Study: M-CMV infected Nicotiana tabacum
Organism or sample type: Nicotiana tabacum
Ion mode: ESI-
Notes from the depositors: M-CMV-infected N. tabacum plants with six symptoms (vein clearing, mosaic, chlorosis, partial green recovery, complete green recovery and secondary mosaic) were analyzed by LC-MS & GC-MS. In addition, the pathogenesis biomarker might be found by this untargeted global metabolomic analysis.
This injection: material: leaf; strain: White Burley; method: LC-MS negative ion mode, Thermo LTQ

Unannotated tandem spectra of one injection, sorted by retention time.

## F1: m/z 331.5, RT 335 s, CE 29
(313.3,100) (314.3,23) (331.4,29)

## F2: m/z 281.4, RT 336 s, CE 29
(168.9,5) (237.3,4) (262.5,8) (263.2,83) (264.3,13)
(281.3,100)

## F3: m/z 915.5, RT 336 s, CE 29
(279.4,29) (287.0,6) (361.3,5) (379.1,98) (397.3,55)
(415.3,5) (635.3,100) (653.4,29) (659.2,94) (677.1,32)

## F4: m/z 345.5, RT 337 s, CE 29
(313.3,100) (314.3,24) (331.3,34) (332.3,9)

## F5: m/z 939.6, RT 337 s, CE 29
(497.4,4) (555.3,15) (556.3,15) (906.4,5) (907.6,100)
(908.6,76) (909.6,38)

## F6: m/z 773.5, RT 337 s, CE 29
(277.1,100) (513.1,10) (641.6,13)

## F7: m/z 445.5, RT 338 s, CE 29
(190.9,12) (295.4,5) (313.4,100) (314.3,18) (331.3,24)
(332.3,5) (415.4,38) (416.4,13) (427.3,15) (428.4,6)

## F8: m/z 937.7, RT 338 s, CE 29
(497.2,4) (540.4,4) (555.3,45) (628.3,5) (905.6,7)
(907.6,100) (908.6,50)

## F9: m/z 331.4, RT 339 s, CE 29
(313.3,100) (314.3,24) (331.3,31)

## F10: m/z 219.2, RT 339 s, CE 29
(132.9,24) (133.9,12) (134.9,2) (147.0,8) (147.9,14)
(149.0,1) (162.1,2) (176.1,2) (189.1,1) (190.1,4)
(205.1,2) (219.0,100)

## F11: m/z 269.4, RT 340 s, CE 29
(155.0,4) (160.8,7) (195.0,3) (207.0,5) (209.2,12)
(210.0,4) (223.0,5) (225.2,46) (226.2,11) (251.2,70)
(252.0,6) (252.9,9) (269.2,100)

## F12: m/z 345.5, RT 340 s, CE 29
(313.3,100) (314.3,22) (331.3,33) (332.3,9)

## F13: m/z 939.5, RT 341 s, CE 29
(497.3,4) (555.3,21) (556.3,20) (906.8,5) (907.7,100)
(908.6,70) (909.6,37)

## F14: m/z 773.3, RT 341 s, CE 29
(277.3,100) (513.2,9)

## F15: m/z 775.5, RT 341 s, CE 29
(277.2,100) (278.2,12) (513.1,8)

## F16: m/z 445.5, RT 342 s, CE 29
(190.9,13) (295.3,5) (313.4,100) (314.4,20) (331.3,22)
(332.4,5) (415.3,41) (416.5,13) (427.4,14) (428.3,5)

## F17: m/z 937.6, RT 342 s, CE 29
(540.3,4) (555.3,44) (628.4,5) (905.7,6) (907.6,100)
(908.6,39)

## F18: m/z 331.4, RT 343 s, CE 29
(313.2,100) (314.3,24) (331.3,30)

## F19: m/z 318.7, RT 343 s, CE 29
(218.1,3) (297.6,12) (298.5,58) (299.7,6) (304.3,3)
(318.7,100)

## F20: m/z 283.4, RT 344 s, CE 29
(211.2,4) (222.9,6) (237.1,4) (238.0,8) (239.0,5)
(240.3,5) (252.2,8) (254.0,4) (264.3,7) (265.2,91)
(266.3,6) (283.2,100)

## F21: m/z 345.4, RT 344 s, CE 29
(313.3,100) (314.3,23) (331.3,35) (332.2,10)

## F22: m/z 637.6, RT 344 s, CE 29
(317.6,100) (318.5,86) (505.3,6)

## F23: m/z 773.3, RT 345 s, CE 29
(277.2,100) (513.2,10)

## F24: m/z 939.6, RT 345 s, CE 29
(497.2,4) (555.3,16) (556.3,18) (906.7,5) (907.7,100)
(908.6,74) (909.6,38)

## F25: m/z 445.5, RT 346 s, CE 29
(191.0,13) (295.3,6) (313.2,100) (314.2,23) (331.3,21)
(332.2,6) (415.4,42) (416.4,14) (427.4,15) (428.5,6)

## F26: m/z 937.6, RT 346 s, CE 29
(540.4,4) (555.3,45) (628.3,5) (905.5,7) (907.7,100)
(908.7,28)

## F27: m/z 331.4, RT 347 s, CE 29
(313.3,100) (314.3,22) (331.3,31)

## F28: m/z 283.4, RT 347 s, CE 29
(265.2,78) (266.4,13) (283.2,100)

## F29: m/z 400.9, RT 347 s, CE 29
(133.1,7) (146.0,7) (160.6,5) (175.8,6) (185.1,4)
(196.4,6) (214.1,5) (255.1,6) (267.1,6) (280.3,38)
(283.4,100) (293.3,11) (294.8,6) (300.5,10) (305.4,4)
(310.4,5) (311.3,20) (312.2,9) (315.8,4) (323.2,5)
(327.3,47) (332.5,8) (339.3,4) (342.1,4) (354.3,5)
(357.6,22) (367.3,5) (377.3,6) (381.5,20) (382.5,9)
(383.4,45) (385.3,14) (386.4,11) (387.6,4) (400.5,35)
(401.2,16)

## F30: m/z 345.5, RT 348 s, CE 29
(313.4,100) (314.3,22) (331.3,34) (332.3,9)

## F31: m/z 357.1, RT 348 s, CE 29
(295.3,21) (296.4,5) (313.3,100) (314.4,21) (331.3,21)
(332.4,4) (357.3,10)

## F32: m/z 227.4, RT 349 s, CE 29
(207.9,2) (209.1,4) (227.1,100)

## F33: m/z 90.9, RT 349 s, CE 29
(58.8,1) (70.9,1) (88.9,2) (90.8,100)

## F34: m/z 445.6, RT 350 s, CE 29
(191.0,12) (295.3,5) (313.3,100) (314.3,19) (331.3,21)
(332.4,6) (415.4,38) (416.4,13) (427.5,15) (428.5,5)

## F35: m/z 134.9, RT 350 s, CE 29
(90.8,100) (134.9,14)

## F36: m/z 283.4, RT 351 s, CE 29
(265.3,76) (266.4,16) (283.4,100)

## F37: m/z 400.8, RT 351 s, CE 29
(149.9,22) (158.9,18) (165.4,24) (185.1,15) (229.4,16)
(258.1,96) (266.8,54) (267.5,34) (269.2,26) (280.2,29)
(283.1,63) (284.3,32) (305.3,60) (308.6,17) (310.1,22)
(310.9,49) (312.4,41) (317.3,42) (325.3,58) (329.3,35)
(331.7,22) (338.5,43) (343.1,25) (358.5,21) (359.8,48)
(368.6,26) (369.4,94) (370.2,42) (371.4,100) (373.3,81)
(381.5,22) (382.6,79) (383.4,100) (384.3,34) (386.3,39)
(387.4,23)

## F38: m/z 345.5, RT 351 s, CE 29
(313.3,100) (314.3,22) (331.3,34) (332.3,9)

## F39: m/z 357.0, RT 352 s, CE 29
(295.1,24) (296.3,6) (313.2,100) (314.2,20) (331.2,15)
(332.4,6) (357.3,6)

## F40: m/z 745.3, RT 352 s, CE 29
(249.1,46) (277.2,100) (485.2,6) (513.2,10)
